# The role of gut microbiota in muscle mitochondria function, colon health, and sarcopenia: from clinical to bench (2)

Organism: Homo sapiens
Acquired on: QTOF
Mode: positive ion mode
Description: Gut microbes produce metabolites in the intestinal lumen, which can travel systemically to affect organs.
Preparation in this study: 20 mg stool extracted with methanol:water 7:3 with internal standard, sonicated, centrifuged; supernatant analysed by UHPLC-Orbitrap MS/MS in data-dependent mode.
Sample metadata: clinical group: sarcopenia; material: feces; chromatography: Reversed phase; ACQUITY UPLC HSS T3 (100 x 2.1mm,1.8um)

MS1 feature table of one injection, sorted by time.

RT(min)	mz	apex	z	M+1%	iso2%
3.10	325.124	3.3e2	-	-	-
3.11	307.202	1.1e3	-	-	-
3.11	207.101	8.4e2	-	-	-
3.11	327.170	5.6e2	-	-	-
3.11	273.124	5.3e2	-	-	-
3.11	350.207	4.9e2	-	-	-
3.11	130.065	4.7e2	-	-	-
3.11	79.055	3.7e2	-	-	-
3.11	280.172	3.5e2	-	-	-
3.11	87.044	3.4e2	-	-	-
3.11	297.129	3.3e2	-	-	-
3.12	215.126	4.9e2	-	-	-
3.12	373.175	3.9e2	-	-	-
3.12	622.315	4.7e2	-	-	-
3.12	352.220	2.5e2	-	-	-
3.13	211.133	5.7e2	-	-	-
3.13	239.138	5.1e2	-	-	-
3.13	360.190	4.2e2	-	-	-
3.13	288.170	3.8e2	-	-	-
3.13	149.097	3.5e2	-	-	-
3.14	210.110	1.6e3	-	-	-
3.14	330.238	9.6e2	-	-	-
3.14	387.155	9.3e2	-	-	-
3.14	337.211	8.7e2	-	-	-
3.14	165.091	6.5e2	-	-	-
3.14	354.238	4.6e2	-	-	-
3.14	251.127	4.3e2	-	-	-
3.14	365.173	4.1e2	-	-	-
3.14	172.988	3.4e2	-	-	-
3.15	223.095	6.9e2	-	-	-
3.16	336.158	7.1e2	-	-	-
3.16	77.039	3.9e2	-	-	-
3.16	93.070	3.5e2	-	-	-
3.16	271.114	3.3e2	-	-	-
3.16	295.116	2.8e2	-	-	-
3.17	313.155	1.6e3	-	-	-
3.17	377.145	1.1e3	-	-	-
3.17	354.144	5.7e2	-	-	-
3.17	168.081	5.6e2	-	-	-
3.17	143.073	3.9e2	-	-	-
3.17	169.122	3.5e2	-	-	-
3.17	329.150	2.9e2	-	-	-
3.17	269.137	5.7e2	-	-	-
3.17	299.163	3.7e2	-	-	-
3.17	263.139	3.5e2	-	-	-
3.17	267.169	3.4e2	-	-	-
3.17	53.020	3.3e2	-	-	-
3.17	311.196	2.9e2	-	-	-
3.18	266.175	5.1e2	-	-	-
3.19	227.127	8.2e2	-	-	-
3.19	230.117	4.6e2	-	-	-
3.19	215.084	3.8e2	-	-	-
3.19	343.167	3.4e2	-	-	-
3.20	201.196	1.5e3	-	-	-
3.20	144.081	1.0e3	-	-	-
3.20	342.169	6.4e2	-	-	-
3.20	341.152	3.6e2	-	-	-
3.20	275.103	3.1e2	-	-	-
3.20	111.044	2.9e2	-	-	-
3.21	289.155	1.4e3	-	-	-
3.21	315.134	1.2e3	-	-	-
3.21	223.123	8.5e2	-	-	-
3.21	340.259	4.5e2	-	-	-
3.21	302.207	3.1e2	-	-	-
3.21	136.922	2.7e2	-	-	-
3.22	167.106	9.3e2	-	-	-
3.22	289.118	9.1e2	-	-	-
3.22	262.118	9.1e2	-	-	-
3.22	316.222	5.5e2	-	-	-
3.22	184.096	5.5e2	-	-	-
3.22	171.101	4.3e2	-	-	-
3.22	339.191	4.0e2	-	-	-
3.22	253.143	4.0e2	-	-	-
3.22	177.948	3.5e2	-	-	-
3.22	79.055	3.4e2	-	-	-
3.22	307.116	3.0e2	-	-	-
3.22	174.112	2.8e2	-	-	-
3.22	356.151	2.7e2	-	-	-
3.22	243.113	1.1e3	-	-	-
3.22	169.077	7.1e2	-	-	-
3.23	158.118	1.6e3	-	-	-
3.23	349.186	1.2e3	-	-	-
3.23	283.109	1.0e3	-	-	-
3.23	215.175	7.7e2	-	-	-
3.23	451.214	7.2e2	-	-	-
3.23	446.259	7.0e2	-	-	-
3.23	113.964	2.9e2	-	-	-
3.23	244.133	2.6e2	-	-	-
3.24	415.253	9.4e2	-	-	-
3.24	237.156	3.5e2	-	-	-
3.26	359.228	3.1e2	-	-	-
3.27	222.185	9.0e2	-	-	-
3.27	296.158	4.4e2	-	-	-
3.27	251.137	4.2e2	-	-	-
3.27	274.146	3.8e2	-	-	-
3.27	271.144	4.3e2	-	-	-
3.27	104.993	3.8e2	-	-	-
3.28	272.937	3.4e2	-	-	-
3.29	332.217	6.2e2	-	-	-
3.30	343.166	7.8e2	-	-	-
3.32	164.143	4.9e2	-	-	-
3.32	302.208	4.7e2	-	-	-
3.32	249.063	9.6e2	-	-	-
3.32	131.930	2.8e2	-	-	-
3.33	516.300	5.3e2	-	-	-
3.33	521.255	5.2e2	-	-	-
3.33	273.135	3.7e2	-	-	-
3.33	182.079	3.2e2	-	-	-
3.33	325.050	3.0e2	-	-	-
3.37	170.118	1.6e3	-	-	-
3.37	188.128	1.2e3	-	-	-
3.37	156.102	8.7e2	-	-	-
3.37	210.110	7.3e2	-	-	-
3.37	138.092	5.8e2	-	-	-
3.37	332.217	3.3e2	-	-	-
3.37	279.170	8.5e2	-	-	-
3.37	345.238	4.8e2	-	-	-
3.37	69.994	2.5e2	-	-	-
3.37	130.159	2.3e2	-	-	-
3.38	459.279	5.1e2	-	-	-
3.38	376.223	4.8e2	-	-	-
3.39	269.132	4.7e2	-	-	-
3.39	495.240	4.5e2	-	-	-
3.40	295.164	6.9e2	-	-	-
3.40	316.223	5.1e2	-	-	-
3.41	71.953	2.7e2	-	-	-
3.41	213.043	3.2e2	-	-	-
3.42	302.207	3.3e2	-	-	-
3.43	373.176	3.7e2	-	-	-
3.44	164.144	8.7e2	-	-	-
3.44	399.191	3.2e2	-	-	-
3.44	305.186	2.6e2	-	-	-
3.45	281.093	7.1e2	-	-	-
3.45	314.175	3.8e2	-	-	-
3.45	205.170	3.2e2	-	-	-
3.46	259.111	9.1e2	-	-	-
3.46	249.134	3.5e2	-	-	-
3.46	213.112	2.7e2	-	-	-
3.46	223.169	1.6e3	-	-	-
3.46	311.182	1.1e3	-	-	-
3.46	560.326	8.5e2	-	-	-
3.46	565.281	5.1e2	-	-	-
3.46	307.164	3.9e2	-	-	-
3.46	141.090	2.4e2	-	-	-
3.47	368.149	3.0e2	-	-	-
3.48	507.255	1.3e3	1	34	-
3.48	283.115	5.0e2	-	-	-
3.48	131.930	2.8e2	-	-	-
3.49	366.228	5.7e2	-	-	-
3.49	272.937	2.3e2	-	-	-
3.51	541.261	1.2e3	-	-	-
3.51	163.112	4.9e2	-	-	-
3.51	210.115	4.1e2	-	-	-
3.51	321.132	3.3e2	-	-	-
3.52	209.117	1.4e3	-	-	-
3.52	245.186	1.3e3	-	-	-
3.52	121.101	1.2e3	-	-	-
3.52	146.060	1.1e3	-	-	-
3.52	191.107	1.0e3	-	-	-
3.52	215.082	5.1e2	-	-	-
3.52	309.131	4.6e2	-	-	-
3.52	146.117	3.3e2	-	-	-
3.52	213.112	3.0e2	-	-	-
3.53	269.136	5.9e2	-	-	-
3.53	341.150	5.8e2	-	-	-
3.53	259.145	4.6e2	-	-	-
3.53	192.065	3.8e2	-	-	-
3.53	81.033	3.6e2	-	-	-
3.53	343.166	3.6e2	-	-	-
3.53	161.108	3.5e2	-	-	-
3.53	243.120	2.9e2	-	-	-
3.54	137.107	9.2e2	-	-	-
3.54	87.044	7.7e2	-	-	-
3.54	107.086	3.6e2	-	-	-
3.54	181.082	3.2e2	-	-	-
3.55	193.122	6.7e2	-	-	-
3.55	239.089	5.0e2	-	-	-
3.55	263.128	3.0e2	-	-	-
3.56	198.128	7.2e2	-	-	-
3.56	153.091	5.2e2	-	-	-
3.56	313.157	3.0e2	-	-	-
3.56	345.142	1.4e3	-	-	-
3.56	224.092	5.3e2	-	-	-
3.56	124.076	5.2e2	-	-	-
3.56	91.055	3.7e2	-	-	-
3.57	95.049	5.5e2	-	-	-
3.57	253.105	3.8e2	-	-	-
3.58	344.254	1.0e3	-	-	-
3.58	604.352	9.0e2	-	-	-
3.58	271.152	5.2e2	-	-	-
3.58	283.115	4.5e2	-	-	-
3.58	259.111	4.1e2	-	-	-
3.58	321.136	3.5e2	-	-	-
3.58	131.930	3.3e2	-	-	-
3.58	379.221	3.3e2	-	-	-
3.59	327.132	1.5e3	-	-	-
3.59	350.135	5.5e2	-	-	-
3.59	609.308	5.1e2	-	-	-
3.59	160.076	4.4e2	-	-	-
3.59	303.134	4.3e2	-	-	-
3.59	301.118	4.2e2	-	-	-
3.59	97.065	3.2e2	-	-	-
3.59	390.237	2.9e2	-	-	-
3.60	287.139	6.4e2	-	-	-
3.60	372.116	4.5e2	-	-	-
3.60	357.084	3.9e2	-	-	-
3.61	345.188	5.6e2	-	-	-
3.61	111.044	3.1e2	-	-	-
3.61	323.196	1.3e3	-	-	-
3.61	330.170	9.5e2	-	-	-
3.61	212.129	5.3e2	-	-	-
3.61	453.342	4.1e2	-	-	-
3.61	151.075	2.5e2	-	-	-
3.62	585.287	6.5e2	-	-	-
3.62	332.217	4.3e2	-	-	-
3.62	141.091	3.5e2	-	-	-
3.63	93.070	3.7e2	-	-	-
3.64	323.110	7.8e2	-	-	-
3.64	125.097	3.7e2	-	-	-
3.65	241.104	6.0e2	-	-	-
3.65	283.152	4.6e2	-	-	-
3.65	227.154	4.0e2	-	-	-
3.65	622.351	3.3e2	-	-	-
3.66	325.175	1.2e3	-	-	-
3.66	347.157	1.2e3	-	-	-
3.66	320.197	4.3e2	-	-	-
3.66	293.185	8.1e2	-	-	-
3.66	337.162	3.4e2	-	-	-
3.67	210.111	1.0e3	-	-	-
3.67	110.097	8.1e2	-	-	-
3.67	406.232	4.4e2	-	-	-
3.67	355.169	3.2e2	-	-	-
3.68	164.071	1.0e3	-	-	-
3.68	279.120	7.7e2	-	-	-
3.69	281.136	8.7e2	-	-	-
3.69	648.378	8.1e2	-	-	-
3.69	363.199	5.0e2	-	-	-
3.69	337.068	4.1e2	-	-	-
3.69	386.252	3.8e2	-	-	-
3.69	309.180	3.7e2	-	-	-
3.70	211.133	1.4e3	-	-	-
3.70	207.101	9.8e2	-	-	-
3.70	281.075	5.2e2	-	-	-
3.70	109.065	4.8e2	-	-	-
3.70	119.085	4.6e2	-	-	-
3.70	151.112	4.3e2	-	-	-
3.70	133.102	3.8e2	-	-	-
3.70	317.243	3.5e2	-	-	-
3.70	339.179	3.2e2	-	-	-
3.71	179.107	1.4e3	-	-	-
3.71	243.123	9.0e2	-	-	-
3.71	165.091	8.2e2	-	-	-
3.71	197.117	6.8e2	-	-	-
3.71	363.202	5.1e2	-	-	-
3.71	343.171	6.3e2	-	-	-
3.71	297.131	4.2e2	-	-	-
3.71	159.992	2.7e2	-	-	-
3.72	337.174	1.2e3	1	20	-
3.72	193.122	5.5e2	-	-	-
3.72	98.060	5.2e2	-	-	-
3.72	353.154	2.7e2	-	-	-
3.73	174.113	1.1e3	-	-	-
3.74	104.993	4.0e2	-	-	-
3.74	629.314	4.0e2	-	-	-
3.74	295.115	3.3e2	-	-	-
3.74	215.082	3.3e2	-	-	-
3.75	505.239	4.9e2	-	-	-
3.75	253.105	3.5e2	-	-	-
3.76	100.076	5.4e2	-	-	-
3.76	279.166	4.5e2	-	-	-
3.76	285.128	4.4e2	-	-	-
3.77	240.196	7.8e2	-	-	-
3.78	237.139	1.3e3	1	27	-
3.78	692.403	6.0e2	-	-	-
3.78	229.191	5.4e2	-	-	-
3.78	392.253	4.7e2	-	-	-
3.78	205.122	4.4e2	-	-	-
3.78	333.133	3.6e2	-	-	-
3.78	332.111	2.9e2	-	-	-
3.79	251.174	1.0e3	-	-	-
3.79	266.137	9.7e2	-	-	-
3.79	194.118	9.4e2	-	-	-
3.79	223.132	8.3e2	-	-	-
3.79	337.068	7.9e2	-	-	-
3.79	315.086	5.8e2	-	-	-
3.79	356.254	5.6e2	-	-	-
3.79	475.324	5.6e2	-	-	-
3.79	303.170	5.3e2	-	-	-
3.79	361.174	4.2e2	-	-	-
3.79	339.186	3.9e2	-	-	-
3.79	127.076	3.7e2	-	-	-
3.79	195.102	2.3e2	-	-	-
3.80	221.116	8.0e2	-	-	-
3.80	453.343	6.9e2	-	-	-
3.80	149.097	3.6e2	-	-	-
3.80	279.162	3.4e2	-	-	-
3.80	93.070	3.4e2	-	-	-
3.80	130.159	3.3e2	-	-	-
3.81	227.128	1.5e3	-	-	-
3.81	167.106	1.2e3	-	-	-
3.81	249.110	1.2e3	-	-	-
3.81	507.255	5.2e2	-	-	-
3.81	109.101	4.2e2	-	-	-
3.81	289.118	1.1e3	-	-	-
3.81	358.269	2.8e2	-	-	-
3.81	191.107	2.6e2	-	-	-
3.82	208.097	1.4e3	-	-	-
3.82	657.365	9.7e2	-	-	-
3.82	321.178	4.2e2	-	-	-
3.82	512.238	3.6e2	-	-	-
3.82	151.076	2.9e2	-	-	-
3.82	378.238	2.7e2	-	-	-
3.83	230.079	1.0e3	-	-	-
3.83	155.107	6.1e2	-	-	-
3.84	196.097	9.4e2	-	-	-
3.85	193.122	2.6e2	-	-	-
3.86	451.268	7.6e2	-	-	-
3.86	241.143	7.1e2	-	-	-
3.86	172.134	3.6e2	-	-	-
3.86	623.305	3.2e2	-	-	-
3.86	119.085	7.7e2	-	-	-
3.86	115.075	5.2e2	-	-	-
3.86	221.154	5.1e2	-	-	-
3.86	267.158	5.0e2	-	-	-
3.86	339.179	4.3e2	-	-	-
3.86	249.149	4.0e2	-	-	-
3.86	97.065	3.6e2	-	-	-
3.86	380.243	2.9e2	-	-	-
3.87	325.162	8.9e2	-	-	-
3.87	385.219	7.7e2	-	-	-
3.87	159.116	7.2e2	-	-	-
3.87	203.143	6.2e2	-	-	-
3.87	216.050	4.9e2	-	-	-
3.87	299.146	2.8e2	-	-	-
3.87	106.065	2.6e2	-	-	-
3.88	86.507	1.1e3	-	-	-
3.88	116.107	8.6e2	-	-	-
3.88	273.160	6.7e2	-	-	-
3.88	107.021	5.9e2	-	-	-
3.88	337.165	5.7e2	-	-	-
3.88	291.124	5.7e2	-	-	-
3.88	146.060	5.3e2	-	-	-
3.88	307.013	4.6e2	-	-	-
3.88	223.095	4.4e2	-	-	-
3.88	255.121	3.0e2	-	-	-
3.89	363.179	3.4e2	-	-	-
3.90	273.063	7.5e2	-	-	-
3.90	183.138	3.8e2	-	-	-
3.90	81.034	3.1e2	-	-	-
3.91	307.165	1.1e3	-	-	-
3.91	329.147	8.8e2	-	-	-
3.91	327.171	6.0e2	-	-	-
3.91	263.126	4.9e2	-	-	-
3.91	696.435	1.2e3	1	31	-
3.91	224.126	1.1e3	-	-	-
3.91	294.169	6.5e2	-	-	-
3.91	701.390	4.5e2	-	-	-
3.92	323.147	3.5e2	-	-	-
3.92	353.155	2.9e2	-	-	-
3.93	339.190	1.6e3	-	-	-
3.93	125.096	4.4e2	-	-	-
3.93	107.086	3.6e2	-	-	-
3.93	175.028	3.2e2	-	-	-
3.94	251.173	7.9e2	-	-	-
3.94	79.055	4.4e2	-	-	-
3.94	357.146	3.8e2	-	-	-
3.94	341.154	3.4e2	-	-	-
3.94	193.122	3.1e2	-	-	-
3.95	390.238	1.0e3	-	-	-
3.95	363.130	5.9e2	-	-	-
3.95	126.091	5.7e2	-	-	-
3.95	335.150	4.0e2	-	-	-
3.96	292.190	6.5e2	-	-	-
3.96	225.148	5.4e2	-	-	-
3.96	311.146	5.3e2	-	-	-
3.96	196.097	3.1e2	-	-	-
3.96	299.147	2.5e2	-	-	-
3.96	307.117	7.0e2	-	-	-
3.96	180.102	4.9e2	-	-	-
3.96	305.184	3.5e2	-	-	-
3.96	214.987	3.4e2	-	-	-
3.96	163.132	2.9e2	-	-	-
3.96	381.188	2.8e2	-	-	-
3.97	113.060	5.8e2	-	-	-
3.97	123.081	3.8e2	-	-	-
3.97	595.312	2.9e2	-	-	-
3.98	259.203	9.1e2	-	-	-
3.98	204.124	6.8e2	-	-	-
3.99	740.460	6.8e2	-	-	-
3.99	192.102	6.3e2	-	-	-
4.00	151.112	2.7e2	-	-	-
4.00	307.165	1.6e3	-	-	-
4.00	329.147	1.4e3	-	-	-
4.00	360.228	9.7e2	-	-	-
4.00	260.089	7.0e2	-	-	-
4.00	81.070	6.5e2	-	-	-
4.00	220.169	6.4e2	-	-	-
4.00	359.158	2.8e2	-	-	-
4.01	99.044	7.5e2	-	-	-
4.01	202.050	6.0e2	-	-	-
